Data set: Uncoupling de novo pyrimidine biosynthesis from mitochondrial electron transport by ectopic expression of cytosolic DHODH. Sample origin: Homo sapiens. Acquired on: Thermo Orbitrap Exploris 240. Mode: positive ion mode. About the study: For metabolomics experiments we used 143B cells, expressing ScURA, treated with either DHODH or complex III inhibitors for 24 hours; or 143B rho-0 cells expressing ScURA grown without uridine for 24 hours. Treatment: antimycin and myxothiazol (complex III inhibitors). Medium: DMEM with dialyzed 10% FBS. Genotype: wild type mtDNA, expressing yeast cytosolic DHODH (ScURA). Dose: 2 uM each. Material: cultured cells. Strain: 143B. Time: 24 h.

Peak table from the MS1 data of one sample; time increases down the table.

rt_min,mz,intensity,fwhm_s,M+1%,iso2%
5.60,185.165,9.2e4,17,-,-
5.61,194.048,8.2e5,12,-,-
5.61,356.218,6.9e5,19,20,-
5.61,125.130,5.0e5,8,-,-
5.61,352.171,1.1e5,12,-,-
5.61,500.297,9.0e4,15,-,-
5.61,171.033,6.6e4,20,-,-
5.61,422.311,6.1e4,29,-,-
5.61,270.106,6.1e4,33,-,-
5.63,191.111,1.1e5,60,-,-
5.63,159.113,1.0e5,15,-,-
5.63,218.114,9.4e4,7,-,-
5.65,118.089,3.6e5,13,-,-
5.65,119.083,2.4e5,16,-,-
5.65,260.197,7.2e4,17,-,-
5.65,313.067,6.7e4,15,-,-
5.66,79.125,1.0e5,16,-,-
5.66,127.134,9.1e4,15,-,-
5.66,244.118,7.3e4,23,-,-
5.66,468.162,5.9e4,14,-,-
5.68,125.130,4.9e5,7,-,-
5.68,216.030,2.0e5,25,-,-
5.68,118.103,7.3e4,7,-,-
5.68,329.174,7.2e4,20,-,-
5.68,118.069,7.0e4,7,-,-
5.69,364.268,2.3e5,19,-,-
5.69,118.090,1.9e5,12,-,-
5.69,194.102,1.6e5,20,-,-
5.69,423.183,1.1e5,101,-,-
5.71,170.100,9.9e4,20,-,-
5.71,62.098,7.0e4,15,-,-
5.71,101.071,6.7e4,6,-,-
5.72,126.139,3.0e5,12,-,-
5.72,126.140,1.5e5,7,-,-
5.75,70.065,8.9e5,5,-,-
5.75,288.203,2.3e5,21,22,-
5.75,212.090,1.4e5,5,-,-
5.75,163.054,7.5e4,19,-,-
5.77,220.118,9.5e4,5,-,-
5.82,217.107,1.1e5,50,-,-
5.85,282.120,1.9e5,15,-,-
5.86,194.048,5.8e5,4,-,-
5.88,220.118,5.6e5,5,-,-
5.88,151.096,4.0e5,24,-,-
5.88,146.165,1.9e5,57,-,-
5.88,160.034,1.2e5,15,-,-
5.88,112.087,7.0e4,55,-,-
5.89,284.197,1.3e5,24,-,-
5.89,309.148,1.3e5,10,20,-
5.91,116.068,3.3e5,6,-,-
5.93,117.068,2.0e5,14,-,-
5.93,354.202,1.7e5,13,-,-
5.93,337.983,6.5e4,25,-,-
5.96,277.199,2.1e5,116,-,-
5.96,177.043,1.6e5,4,-,-
5.97,130.159,3.7e5,22,11,-
5.97,138.053,1.0e5,14,-,-
5.97,349.994,7.1e4,13,-,-
5.99,220.118,3.7e5,4,-,-
5.99,304.300,1.3e5,6,-,-
5.99,294.033,8.7e4,15,-,-
5.99,124.897,7.3e4,28,-,-
6.00,166.072,3.3e5,14,-,-
6.00,292.036,2.2e5,17,-,-
6.00,203.103,1.3e5,63,-,-
6.00,220.133,8.4e4,64,-,-
6.00,126.895,8.0e4,32,-,-
6.00,335.985,7.0e4,21,-,-
6.02,82.945,6.4e4,22,-,-
6.02,158.081,6.0e4,42,-,-
6.03,165.055,6.8e5,4,-,-
6.03,179.040,4.1e5,7,-,-
6.03,354.036,1.4e5,17,-,-
6.03,147.076,1.2e5,24,-,-
6.05,176.038,1.6e5,23,-,-
6.05,410.041,7.0e4,21,-,-
6.05,196.044,6.5e4,31,-,-
6.05,284.099,6.0e4,10,-,-
6.06,80.948,1.6e5,23,-,-
6.06,212.086,1.2e5,28,-,-
6.08,249.108,6.1e4,17,-,-
6.10,220.118,8.7e5,4,-,-
6.10,150.058,8.3e5,4,-,-
6.10,86.096,6.5e5,4,-,-
6.10,130.050,2.5e5,4,-,-
6.10,120.081,1.3e5,6,-,-
6.10,204.087,1.2e5,28,-,-
6.10,106.086,7.2e4,46,-,-
6.11,189.123,3.7e5,16,9,-
6.11,120.066,9.3e4,34,-,-
6.13,308.091,2.6e5,36,16,-
6.13,248.124,1.6e5,22,-,-
6.13,142.948,9.7e4,36,-,-
6.13,195.051,9.4e4,20,-,-
6.13,158.027,8.0e4,24,-,-
6.14,177.043,8.8e5,8,-,-
6.14,220.935,1.2e5,34,-,-
6.14,212.084,6.7e4,30,-,-
6.16,123.044,6.8e5,6,-,-
6.16,85.076,1.2e5,7,-,-
6.16,182.070,8.4e4,23,-,-
6.17,79.230,1.3e5,7,-,-
6.17,597.112,7.4e4,10,-,-
6.19,198.953,1.7e5,30,-,-
6.19,283.092,1.5e5,17,-,-
6.19,343.006,6.8e4,36,-,-
6.19,107.049,6.5e4,7,-,-
6.20,195.123,6.7e5,100,-,-
6.20,151.096,4.2e5,11,-,-
6.20,575.130,2.8e5,13,27,13
6.20,284.004,1.1e5,22,-,-
6.20,437.133,8.3e4,17,-,-
6.22,122.081,6.5e5,5,-,-
6.22,213.101,1.1e5,33,-,-
6.22,214.102,7.2e4,36,-,-
6.24,378.133,3.3e5,9,20,-
6.24,212.090,2.8e5,37,-,-
6.24,79.230,1.7e5,4,-,-
6.24,165.051,9.1e4,16,-,-
6.25,240.144,1.3e5,8,-,-
6.25,167.061,6.4e4,21,-,-
6.25,182.064,6.4e4,8,-,-
6.27,182.075,4.7e5,11,-,-
6.27,148.043,3.5e5,13,-,-
6.27,137.079,2.6e5,8,-,-
6.27,363.155,1.3e5,14,-,-
6.27,167.059,1.0e5,18,-,-
6.27,242.019,9.7e4,15,-,-
6.28,162.112,5.4e5,14,-,-
6.28,429.101,2.1e5,18,-,-
6.28,215.094,1.5e5,28,-,-
6.28,95.049,9.0e4,14,-,-
6.28,182.095,8.9e4,15,-,-
6.28,185.089,8.8e4,11,-,-
6.28,346.004,7.7e4,22,-,-
6.28,149.081,6.1e4,7,-,-
6.30,122.081,1.0e6,9,-,-
6.30,182.086,6.9e5,16,11,77
6.30,212.099,5.6e5,7,-,-
6.30,212.103,2.9e5,4,-,-
6.30,183.078,2.8e5,12,14,-
6.30,220.118,2.8e5,7,-,-
6.30,213.095,2.8e5,34,-,-
6.30,124.047,1.5e5,15,-,-
6.30,91.054,1.3e5,15,-,-
6.30,165.059,1.2e5,9,-,-
6.30,226.926,1.0e5,20,-,-
6.30,199.108,9.0e4,20,-,-
6.30,85.076,7.9e4,9,-,-
6.30,196.060,7.5e4,20,-,-
6.30,385.137,7.0e4,12,-,-
6.30,181.073,6.4e4,21,-,-
6.31,180.087,1.8e5,14,-,-
6.31,223.108,1.6e5,19,-,-
6.31,206.081,9.1e4,19,-,-
6.33,146.118,2.0e5,12,-,-
6.33,118.123,1.2e5,13,-,-
6.33,364.117,8.7e4,7,-,-
6.34,119.049,7.1e5,13,11,-
6.34,204.063,4.2e5,17,12,-
6.34,457.112,3.1e5,9,18,-
6.34,79.230,3.1e5,6,-,-
6.34,275.135,1.9e5,22,-,-
6.34,240.143,1.6e5,47,-,-
6.34,479.094,1.2e5,6,-,-
6.34,213.092,1.1e5,31,-,-
6.34,203.052,1.1e5,12,-,-
6.34,487.060,7.8e4,20,-,-
6.36,172.097,9.0e4,41,-,-
6.36,121.065,8.6e4,20,-,-
6.36,107.049,7.5e4,20,-,-
6.38,786.164,1.2e5,8,-,-
6.38,182.047,7.5e4,16,-,-
6.38,361.139,7.5e4,18,-,-
6.39,79.008,3.0e5,12,-,-
6.39,107.070,6.0e4,66,-,-
6.41,79.452,3.0e5,12,-,-
6.41,183.078,2.9e5,7,-,-
6.41,79.674,1.5e5,13,-,-
6.41,182.093,8.3e4,12,-,-
6.42,220.118,4.0e5,6,-,-
6.44,240.144,1.5e5,7,-,-
6.44,713.105,7.5e4,6,-,-
6.45,224.059,2.7e5,17,-,-
6.45,73.028,7.1e4,33,-,-
6.47,713.050,1.5e5,8,-,-
6.48,274.187,6.2e4,13,-,-
6.52,198.089,7.8e4,6,-,-
6.58,79.674,2.3e5,10,-,-
6.62,78.786,2.4e5,18,-,-
6.62,249.108,1.7e5,7,-,-
6.62,105.090,7.1e4,39,-,-
6.64,247.129,1.8e5,9,-,-
6.64,132.066,9.2e4,10,-,-
6.65,713.099,7.7e4,7,-,-
6.65,711.105,7.5e4,25,-,-
6.65,288.041,6.4e4,23,-,-
6.67,102.128,1.0e6,7,6,-
6.67,235.092,1.4e5,7,-,-
6.69,88.112,6.8e4,17,-,-
